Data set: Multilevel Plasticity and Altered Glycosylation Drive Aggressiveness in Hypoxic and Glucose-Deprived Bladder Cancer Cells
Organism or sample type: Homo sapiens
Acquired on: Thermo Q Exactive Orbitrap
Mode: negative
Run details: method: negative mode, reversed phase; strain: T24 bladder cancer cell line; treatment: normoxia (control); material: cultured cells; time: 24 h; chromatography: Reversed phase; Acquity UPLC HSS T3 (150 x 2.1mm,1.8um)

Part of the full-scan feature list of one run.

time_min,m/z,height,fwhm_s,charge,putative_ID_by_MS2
1.46,302.067,8.2e5,5,-,
1.46,260.046,7.2e5,8,-,
1.46,282.085,7.2e5,6,-,
1.46,198.075,7.0e5,8,-,
1.48,174.956,3.7e6,10,-,
1.48,312.096,8.3e5,5,-,
1.50,172.868,1.4e6,122,-,
1.50,187.873,7.1e5,12,-,
1.52,170.871,2.1e6,123,-,
1.52,215.869,9.4e5,33,-,
1.52,209.834,8.6e5,27,-,
1.54,207.837,2.6e6,26,-,
1.59,174.956,5.4e6,7,-,
1.59,205.840,2.7e6,27,-,
1.61,197.902,1.1e6,37,-,
1.61,187.873,7.5e5,8,-,
1.63,225.002,7.6e5,7,-,
1.72,261.056,1.2e6,5,-,C9H13N2O5S-
1.74,164.071,2.0e7,5,1,
1.74,310.003,2.0e6,5,-,
1.74,126.880,1.8e6,94,-,
1.74,294.031,1.0e6,5,-,
1.74,232.060,1.0e6,5,-,
1.74,299.974,8.8e5,5,-,
1.76,115.039,7.1e5,249,-,
1.81,218.104,1.2e7,5,1,
1.85,207.931,2.4e6,71,-,
1.92,196.894,9.0e5,109,-,
1.96,342.089,1.5e6,4,-,
1.98,203.083,5.9e6,5,-,Tryptophan; C11H12N2O2 [M-H]-
2.00,198.033,5.9e7,5,1,
2.00,178.978,2.2e7,188,1,
2.00,150.982,7.1e6,200,1,
2.00,343.964,4.4e6,5,-,
2.00,327.992,2.1e6,5,-,
2.00,206.973,2.0e6,174,1,
2.00,333.936,1.9e6,5,-,
2.00,266.021,1.8e6,5,-,
2.00,350.926,1.8e6,4,-,
2.00,345.961,1.3e6,5,-,
2.00,335.933,1.2e6,5,-,
2.00,329.989,7.4e5,5,-,
2.03,145.050,1.9e6,5,-,
2.03,259.131,7.7e5,8,-,
2.09,181.050,1.4e6,4,-,
2.13,149.027,1.6e6,5,-,
2.16,162.839,3.2e6,45,-,
2.16,117.055,9.0e5,5,-,C5H9O3-
2.18,160.842,3.4e6,8,-,
2.20,190.054,2.3e6,5,-,
2.20,172.098,1.9e6,5,-,
2.20,239.904,7.6e5,308,-,
2.31,129.055,1.4e6,8,-,
2.35,159.066,1.3e6,7,-,
2.40,178.051,6.7e6,5,1,
2.40,165.019,1.9e6,17,1,
2.53,186.113,2.3e7,5,1,
2.53,286.039,1.0e6,4,-,
2.59,209.046,7.6e6,7,1,
2.64,192.067,3.4e6,4,1,
2.68,131.071,1.9e6,9,1,C6H11O3-
2.70,173.082,6.1e6,7,1,Suberic acid; C8H14O4 [M-H]-
2.77,159.102,1.7e6,7,1,
2.77,195.968,7.8e5,211,-,
2.86,261.135,1.0e6,7,1,C12H21O6-
2.88,307.113,1.6e6,9,1,
2.88,200.129,7.4e5,4,-,
2.90,165.055,1.6e6,7,-,
2.90,171.066,1.1e6,11,1,
2.92,353.050,5.8e6,5,1,
2.99,204.067,8.9e5,5,-,
3.03,157.087,8.7e5,17,1,
3.10,228.961,5.5e6,220,-,
3.10,256.956,2.0e6,208,-,
3.16,187.097,2.4e7,5,1,C9H15O4-
3.16,226.028,1.7e6,5,-,
3.16,287.023,1.4e6,5,-,
3.16,271.051,8.9e5,7,-,
3.16,209.080,7.5e5,5,-,
3.23,250.908,1.0e6,191,-,
3.25,240.044,1.1e6,5,-,
3.34,214.145,2.3e6,5,-,
3.40,145.086,3.8e6,8,1,
3.42,121.029,1.4e6,220,1,
3.58,358.225,1.5e6,5,1,C18H32NO6-
3.60,182.988,3.4e7,13,1,C3HF6O2-
3.60,112.985,1.5e7,16,1,
3.60,228.994,6.6e6,13,1,
3.60,132.991,1.4e6,13,-,
3.60,366.986,1.3e6,8,-,
3.60,296.982,8.9e5,17,-,
3.62,245.985,3.7e6,16,1,
3.68,201.113,1.1e6,7,-,
3.71,230.140,2.1e6,9,1,
3.71,159.102,1.8e6,8,1,
3.73,138.019,1.3e6,17,1,
3.73,171.102,1.0e6,16,1,
3.75,168.103,1.1e6,7,1,
3.84,228.161,2.6e6,7,1,
3.88,526.167,7.8e5,7,1,
